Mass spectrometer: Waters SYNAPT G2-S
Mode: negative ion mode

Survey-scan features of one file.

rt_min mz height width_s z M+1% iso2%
10.18 1026.466 1.0e3 31 - - -
10.18 872.569 9.1e2 11 - - -
10.18 904.537 7.8e2 5 - - -
10.18 809.552 7.1e2 10 - - -
10.18 915.520 6.9e2 46 - - -
10.18 892.490 6.9e2 16 1 82 -
10.18 888.455 6.2e2 11 - - -
10.18 480.307 6.0e2 5 - - -
10.18 852.528 6.0e2 10 - - -
10.18 768.550 5.7e2 18 - - -
10.18 437.229 5.5e2 5 - - -
10.18 902.506 5.0e2 16 - - -
10.18 789.418 4.5e2 7 - - -
10.20 761.535 1.2e3 20 - - -
10.20 778.518 8.7e2 42 - - -
10.20 891.521 8.5e2 50 1 87 -
10.20 876.502 8.2e2 18 - - -
10.20 796.583 7.2e2 30 - - -
10.20 881.537 6.9e2 35 - - -
10.20 946.496 5.6e2 10 - - -
10.20 817.513 5.3e2 5 - - -
10.20 862.603 5.2e2 11 - - -
10.20 749.494 4.2e2 9 - - -
10.22 838.542 1.5e3 118 - - -
10.22 677.499 7.9e2 15 - - -
10.22 880.531 7.7e2 19 - - -
10.22 816.502 6.0e2 10 - - -
10.22 708.515 5.2e2 9 - - -
10.23 825.572 9.1e2 23 - - -
10.23 241.217 8.7e2 17 - - -
10.23 875.554 7.9e2 18 - - -
10.23 409.262 7.7e2 5 - - -
10.23 648.349 6.5e2 42 - - -
10.23 820.502 5.9e2 12 - - -
10.23 825.517 5.8e2 8 - - -
10.23 717.469 5.1e2 18 - - -
10.23 673.480 4.7e2 23 - - -
10.28 650.365 1.5e3 27 1 46 -
10.28 902.544 1.2e3 25 - - -
10.28 885.456 5.9e2 8 - - -
10.28 894.448 5.4e2 11 - - -
10.28 897.542 4.7e2 9 - - -
10.30 867.522 8.9e2 45 - - -
10.30 935.543 8.8e2 46 - - -
10.30 525.283 5.4e2 22 - - -
10.30 689.474 5.0e2 15 - - -
10.30 740.404 4.3e2 13 - - -
10.31 809.543 1.2e3 26 - - -
10.31 855.522 1.2e3 43 - - -
10.31 875.467 1.2e3 10 - - -
10.31 136.892 9.8e2 12 - - -
10.31 748.386 9.0e2 38 - - -
10.31 820.533 5.8e2 7 - - -
10.33 984.479 9.2e2 23 - - -
10.33 777.524 9.1e2 13 - - -
10.33 877.543 8.7e2 43 - - -
10.33 891.561 8.4e2 45 - - -
10.33 765.522 7.4e2 13 - - -
10.33 791.519 7.0e2 32 - - -
10.33 828.481 6.2e2 19 - - -
10.33 774.419 5.9e2 15 - - -
10.33 160.935 5.4e2 5 - - -
10.33 681.270 4.7e2 9 - - -
10.35 804.412 7.3e2 17 - - -
10.35 818.433 6.9e2 9 - - -
10.35 744.406 6.9e2 28 - - -
10.35 888.483 5.7e2 8 - - -
10.35 749.500 5.5e2 10 - - -
10.37 839.525 1.2e3 55 1 55 -
10.37 803.550 1.2e3 20 1 74 -
10.37 718.389 8.1e2 47 - - -
10.37 866.540 7.8e2 14 - - -
10.37 760.401 7.4e2 37 - - -
10.37 718.510 6.3e2 14 - - -
10.37 969.468 4.3e2 7 - - -
10.38 903.518 1.0e3 35 - - -
10.38 895.515 7.8e2 62 - - -
10.38 805.577 7.8e2 25 - - -
10.38 835.448 5.7e2 21 - - -
10.40 879.518 1.4e3 41 - - -
10.40 781.488 8.7e2 69 - - -
10.40 850.552 7.4e2 72 - - -
10.40 1021.521 6.3e2 8 - - -
10.42 863.430 9.9e2 9 - - -
10.42 706.470 7.8e2 16 - - -
10.42 887.436 7.5e2 10 - - -
10.42 901.498 7.2e2 11 - - -
10.43 856.507 1.3e3 41 - - -
10.43 882.442 1.2e3 46 - - -
10.43 794.403 1.0e3 8 - - -
10.43 473.281 8.1e2 25 - - -
10.43 845.545 7.2e2 65 - - -
10.43 862.603 6.7e2 20 - - -
10.43 818.460 6.6e2 8 - - -
10.43 839.433 6.2e2 6 - - -
10.43 761.509 6.1e2 9 - - -
10.43 892.454 5.5e2 19 - - -
10.43 882.619 5.1e2 32 - - -
10.46 813.549 1.5e3 29 - - -
10.46 817.438 1.3e3 13 - - -
10.46 819.520 1.0e3 19 - - -
10.46 730.463 8.2e2 31 - - -
10.46 724.500 7.8e2 18 - - -
10.46 801.570 7.2e2 11 - - -
10.46 823.518 7.2e2 11 - - -
10.46 778.517 6.9e2 12 - - -
10.46 885.467 6.9e2 8 - - -
10.46 886.612 6.1e2 7 - - -
10.46 723.481 5.7e2 9 - - -
10.46 792.534 5.7e2 13 - - -
10.46 836.439 5.4e2 7 - - -
10.46 908.483 5.1e2 7 - - -
10.46 725.391 4.9e2 34 - - -
10.46 774.519 4.8e2 6 - - -
10.46 309.173 4.6e2 7 - - -
10.46 489.259 4.3e2 6 - - -
10.48 831.500 1.4e3 78 - - -
10.48 855.507 1.3e3 24 - - -
10.48 912.464 9.9e2 16 1 55 -
10.48 825.557 8.2e2 12 - - -
10.48 827.564 7.3e2 6 - - -
10.48 823.424 7.3e2 11 - - -
10.48 830.433 7.2e2 23 - - -
10.48 899.467 6.9e2 36 - - -
10.48 805.401 6.3e2 7 - - -
10.48 872.442 5.6e2 21 - - -
10.48 914.496 5.4e2 9 - - -
10.48 924.494 5.4e2 13 - - -
10.48 868.472 4.8e2 12 - - -
10.50 762.504 1.3e3 54 - - -
10.50 819.406 1.1e3 15 - - -
10.50 825.567 1.1e3 33 - - -
10.50 892.481 8.4e2 50 - - -
10.50 778.560 8.3e2 31 - - -
10.50 869.426 7.7e2 25 - - -
10.50 653.238 6.0e2 35 - - -
10.50 881.522 5.7e2 10 - - -
10.50 295.228 5.5e2 9 - - -
10.51 910.562 1.2e3 6 - - -
10.51 909.465 9.0e2 22 - - -
10.51 917.536 7.5e2 49 - - -
10.51 849.427 7.0e2 12 - - -
10.51 875.442 6.4e2 16 - - -
10.51 918.486 5.9e2 13 - - -
10.51 746.420 5.9e2 17 - - -
10.51 294.181 4.7e2 9 - - -
10.51 916.520 4.6e2 30 - - -
10.53 883.442 1.2e3 17 - - -
10.53 664.381 1.0e3 32 - - -
10.53 792.424 9.8e2 24 - - -
10.53 925.493 6.6e2 22 - - -
10.53 806.404 4.9e2 13 - - -
10.53 968.464 4.5e2 22 - - -
10.55 903.555 1.1e3 51 - - -
10.55 862.459 8.2e2 40 1 72 -
10.55 909.481 7.7e2 19 - - -
10.55 897.576 7.2e2 17 - - -
10.55 849.548 5.5e2 21 - - -
10.55 786.571 5.5e2 14 - - -
10.57 924.644 1.4e3 20 - - -
10.57 934.532 1.2e3 77 - - -
10.57 822.549 9.0e2 35 - - -
10.57 809.408 6.6e2 10 - - -
10.57 806.425 6.6e2 19 - - -
10.57 912.453 6.5e2 16 - - -
10.57 657.544 6.5e2 21 - - -
10.57 923.493 5.4e2 15 - - -
10.58 779.382 9.5e2 19 - - -
10.58 917.535 7.7e2 33 - - -
10.58 851.525 7.2e2 58 - - -
10.58 820.530 6.7e2 20 - - -
10.58 915.466 6.2e2 16 - - -
10.58 919.547 6.0e2 17 - - -
10.58 894.492 5.2e2 15 - - -
10.60 865.545 1.5e3 3 - - -
10.60 794.395 1.1e3 15 - - -
10.60 583.196 1.0e3 43 - - -
10.60 822.536 9.9e2 7 - - -
10.60 964.482 8.5e2 45 - - -
10.60 903.463 8.0e2 20 1 75 -
10.60 822.507 6.8e2 14 - - -
10.60 866.460 6.5e2 23 - - -
10.60 742.513 5.3e2 8 - - -
10.60 351.220 5.2e2 9 - - -
10.60 795.635 4.6e2 15 - - -
10.62 891.451 1.3e3 22 - - -
10.62 1011.484 1.1e3 44 - - -
10.62 894.538 9.6e2 55 - - -
10.62 877.491 8.7e2 14 - - -
10.62 841.449 8.5e2 10 - - -
10.62 867.448 8.3e2 12 - - -
10.62 865.445 7.6e2 9 - - -
10.62 839.434 7.3e2 25 - - -
10.62 805.572 5.7e2 8 - - -
10.62 863.608 5.1e2 17 - - -
10.62 581.308 4.7e2 10 - - -
10.65 846.426 1.3e3 31 - - -
10.65 969.475 6.5e2 21 - - -
10.65 899.522 6.5e2 11 - - -
10.65 688.546 6.5e2 35 - - -
